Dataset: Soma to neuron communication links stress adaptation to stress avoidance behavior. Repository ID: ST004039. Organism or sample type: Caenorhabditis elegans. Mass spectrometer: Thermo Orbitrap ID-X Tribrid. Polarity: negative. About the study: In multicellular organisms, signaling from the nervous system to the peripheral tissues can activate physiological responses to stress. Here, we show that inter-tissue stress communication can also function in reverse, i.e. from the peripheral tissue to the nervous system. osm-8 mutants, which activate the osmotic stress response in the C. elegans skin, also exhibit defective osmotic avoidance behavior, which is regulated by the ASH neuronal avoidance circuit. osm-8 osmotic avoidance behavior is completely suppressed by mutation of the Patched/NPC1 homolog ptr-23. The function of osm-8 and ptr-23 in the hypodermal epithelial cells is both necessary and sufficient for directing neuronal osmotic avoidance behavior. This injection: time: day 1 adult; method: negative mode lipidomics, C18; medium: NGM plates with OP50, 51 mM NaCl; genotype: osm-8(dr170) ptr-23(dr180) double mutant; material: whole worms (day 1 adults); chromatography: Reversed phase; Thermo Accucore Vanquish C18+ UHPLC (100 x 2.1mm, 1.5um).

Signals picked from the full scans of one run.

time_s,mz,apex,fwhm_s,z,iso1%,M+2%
38,282.0842,1.0e5,8,-,-,-
39,460.1359,2.6e5,8,-,-,-
39,473.2830,2.4e5,7,-,-,-
41,355.1097,3.9e5,7,1,15,35
41,274.0390,2.6e5,5,-,-,-
41,341.0987,2.4e5,7,-,-,-
41,382.1287,2.3e5,6,-,-,-
41,355.0104,2.1e5,6,-,-,-
41,275.0691,1.6e5,6,-,-,-
41,293.0796,1.2e5,7,-,-,-
41,351.1212,9.0e4,8,1,27,-
41,332.0589,7.9e4,7,-,-,-
41,291.0641,7.9e4,6,-,-,-
41,335.1266,7.7e4,7,-,-,-
41,349.1056,7.5e4,7,-,-,-
41,333.1110,7.0e4,7,-,-,-
41,297.1110,6.5e4,6,-,-,-
41,309.1111,5.7e4,4,-,-,-
41,349.1420,5.4e4,7,-,-,-
41,543.2229,4.6e4,9,-,-,-
42,449.1733,3.4e5,6,-,-,-
42,365.1371,7.7e4,12,-,-,-
42,277.0847,5.2e4,6,-,-,-
42,295.0954,5.1e4,8,-,-,-
42,263.0691,5.1e4,7,-,-,-
42,298.9428,5.1e4,8,-,-,-
42,260.1502,4.5e4,7,-,-,-
44,296.0822,2.4e5,10,-,-,-
44,255.1349,2.4e5,8,-,-,-
44,356.1031,1.8e5,9,-,-,-
44,277.1079,1.3e5,12,-,-,-
44,265.1080,9.5e4,21,-,-,-
44,407.2068,5.7e4,17,-,-,-
44,251.0920,5.1e4,8,-,-,-
44,379.1533,4.5e4,7,-,-,-
45,256.1553,2.1e5,6,-,-,-
45,303.0849,1.8e5,6,-,-,-
45,295.1185,1.4e5,14,-,-,-
45,311.1136,9.5e4,9,-,-,-
45,293.1030,8.5e4,12,-,-,-
45,309.1342,7.5e4,20,-,-,-
45,281.1030,7.0e4,13,-,-,-
45,270.1710,5.6e4,14,-,-,-
45,381.1914,5.5e4,22,-,-,-
47,414.2131,3.4e5,11,-,-,-
47,351.2034,3.1e5,8,1,28,-
47,324.1088,1.8e5,8,-,-,-
47,307.0106,1.7e5,9,-,-,-
47,485.1926,1.5e5,9,-,-,-
47,282.1710,1.1e5,8,-,-,-
47,275.1288,9.3e4,18,-,-,-
47,314.2335,9.2e4,14,-,-,-
47,584.3639,8.1e4,9,-,-,-
47,381.0295,7.5e4,24,-,-,-
47,334.1659,5.1e4,9,-,-,-
47,301.1444,4.8e4,11,-,-,-
48,297.1343,3.4e5,14,-,-,-
48,443.1458,1.1e5,9,-,-,-
48,421.1403,8.2e4,14,-,-,-
48,467.1821,7.4e4,14,-,-,-
48,659.4134,6.9e4,9,-,-,-
50,271.1913,3.6e5,8,1,17,-
50,283.1550,2.2e5,32,-,-,-
50,397.1402,2.2e5,9,1,23,-
50,302.9847,1.6e5,9,-,-,-
50,425.2037,1.5e5,6,-,-,-
50,289.1655,1.2e5,14,-,-,-
50,687.4076,1.2e5,6,-,-,-
50,297.1706,1.1e5,37,-,-,-
50,639.4448,1.1e5,6,-,-,-
50,543.1981,9.9e4,6,-,-,-
50,339.1809,7.9e4,21,-,-,-
50,326.1722,7.0e4,8,-,-,-
50,625.4296,6.7e4,6,-,-,-
50,377.2552,5.8e4,9,-,-,-
50,316.2129,5.4e4,11,-,-,-
51,253.1444,3.1e5,21,-,-,-
51,331.2125,2.8e5,9,-,-,-
51,263.1287,2.8e5,14,1,17,-
51,256.1916,2.6e5,11,-,-,-
51,433.1168,2.3e5,6,-,-,-
51,460.1359,1.9e5,8,-,-,-
51,288.1968,1.9e5,9,-,-,-
51,424.1755,1.6e5,6,-,-,-
51,325.1655,1.5e5,32,-,-,-
51,259.0874,1.4e5,9,-,-,-
51,251.1287,1.4e5,17,-,-,-
51,339.1446,1.3e5,15,-,-,-
51,340.1876,1.3e5,9,-,-,-
51,397.1564,1.1e5,14,-,-,-
51,463.0947,8.6e4,6,-,-,-
51,319.1550,7.6e4,18,-,-,-
51,323.1498,7.1e4,17,-,-,-
51,340.2126,6.3e4,12,-,-,-
53,281.1394,2.5e5,20,-,-,-
53,317.1393,2.0e5,9,-,-,-
53,255.1600,1.8e5,17,-,-,-
53,285.1706,1.8e5,35,-,-,-
53,341.1603,1.8e5,22,-,-,-
53,265.1442,1.3e5,11,-,-,-
53,276.1968,1.1e5,8,-,-,-
53,673.4288,7.6e4,8,-,-,-
53,353.1966,6.5e4,41,-,-,-
53,284.9742,6.5e4,14,-,-,-
53,455.3010,5.8e4,14,-,-,-
53,307.1550,5.5e4,27,-,-,-
53,303.0199,5.3e4,9,-,-,-
53,409.2228,4.6e4,12,-,-,-
54,826.5428,2.3e5,11,1,53,-
54,269.1757,2.1e5,34,-,-,-
54,327.1811,1.5e5,34,-,-,-
54,285.0287,1.5e5,6,-,-,-
54,317.0004,1.3e5,14,-,-,-
54,329.1968,1.1e5,43,-,-,-
54,420.1660,1.0e5,11,-,-,-
54,506.2521,9.1e4,11,-,-,-
54,469.3169,5.2e4,15,-,-,-
54,455.2284,5.1e4,27,-,-,-
54,354.2032,5.0e4,6,-,-,-
54,284.1946,4.8e4,9,-,-,-
54,269.1506,4.7e4,9,-,-,-
56,311.0807,3.7e5,8,-,-,-
56,347.0571,2.1e5,9,-,-,-
56,267.1601,1.7e5,30,-,-,-
56,374.0760,1.6e5,9,-,-,-
56,385.2591,1.5e5,27,-,-,-
56,349.0541,1.0e5,6,-,-,-
56,371.1016,1.0e5,8,-,-,-
56,281.1757,1.0e5,32,-,-,-
56,365.1966,9.2e4,30,-,-,-
56,427.1971,7.6e4,21,-,-,-
56,425.0734,7.2e4,6,-,-,-
56,261.1706,5.4e4,26,-,-,-
57,465.2343,2.1e5,23,1,25,-
57,250.1562,1.2e5,8,-,-,-
57,323.1862,1.2e5,21,-,-,-
57,347.1860,1.2e5,18,-,-,-
57,362.1717,9.6e4,9,-,-,-
57,457.1386,8.3e4,14,-,-,-
57,301.0056,7.4e4,18,-,-,-
57,412.9801,7.1e4,8,-,-,-
59,460.2270,1.7e5,14,-,-,-
59,439.9990,9.9e4,9,-,-,-
59,291.9974,9.6e4,6,-,-,-
59,294.1345,9.0e4,9,-,-,-
59,359.2434,8.6e4,26,-,-,-
59,295.1551,8.5e4,27,-,-,-
59,440.9961,7.4e4,18,-,-,-
59,283.1662,6.6e4,8,-,-,-
59,328.1848,5.7e4,8,-,-,-
59,395.2072,4.9e4,9,-,-,-
59,387.2749,4.8e4,17,-,-,-
60,415.2696,8.7e4,29,-,-,-
60,371.2436,8.5e4,21,-,-,-
60,314.2125,7.2e4,6,-,-,-
60,300.9631,6.5e4,8,-,-,-
60,436.9704,4.8e4,15,-,-,-
60,433.0661,4.7e4,9,-,-,-
62,297.0469,1.9e5,9,-,-,-
62,543.2230,8.9e4,9,-,-,-
62,263.1688,8.3e4,6,-,-,-
62,349.1864,7.5e4,35,-,-,-
63,263.0647,2.0e5,9,-,-,-
63,273.1495,9.8e4,12,-,-,-
63,534.2278,8.3e4,9,-,-,-
63,445.1866,7.9e4,9,-,-,-
63,357.2643,6.0e4,18,-,-,-
63,501.2339,5.4e4,6,-,-,-
65,299.1862,1.8e5,30,-,-,-
65,287.1499,1.8e5,40,-,-,-
65,311.1862,1.8e5,29,-,-,-
65,339.0740,1.7e5,9,-,-,-
65,508.2674,1.5e5,9,-,-,-
65,325.2018,1.4e5,27,-,-,-
65,383.2071,9.8e4,17,-,-,-
65,385.0627,9.5e4,12,-,-,-
65,355.1395,9.1e4,46,-,-,-
65,339.2173,8.9e4,34,-,-,-
65,420.2500,8.6e4,6,-,-,-
65,605.2637,8.0e4,11,-,-,-
65,323.2227,7.7e4,32,-,-,-
65,389.1448,7.4e4,15,-,-,-
65,441.2127,6.7e4,24,-,-,-
66,297.1065,4.2e5,9,1,18,-
66,294.0692,4.2e5,11,-,-,-
66,437.2398,3.0e5,8,-,-,-
66,353.0908,2.0e5,8,-,-,-
66,395.1920,1.9e5,14,-,-,-
66,325.2381,1.8e5,21,-,-,-
66,422.2308,1.7e5,8,-,-,-
66,489.2338,1.5e5,18,-,-,-
66,290.1397,1.4e5,6,-,-,-
66,349.2017,1.3e5,29,-,-,-
66,391.2335,1.3e5,14,-,-,-
66,351.2173,1.3e5,23,-,-,-
66,373.2228,1.3e5,32,-,-,-
66,489.2701,1.3e5,15,-,-,-
66,273.1706,1.2e5,30,-,-,-
66,498.2623,1.2e5,6,-,-,-
66,375.1786,1.1e5,11,-,-,-
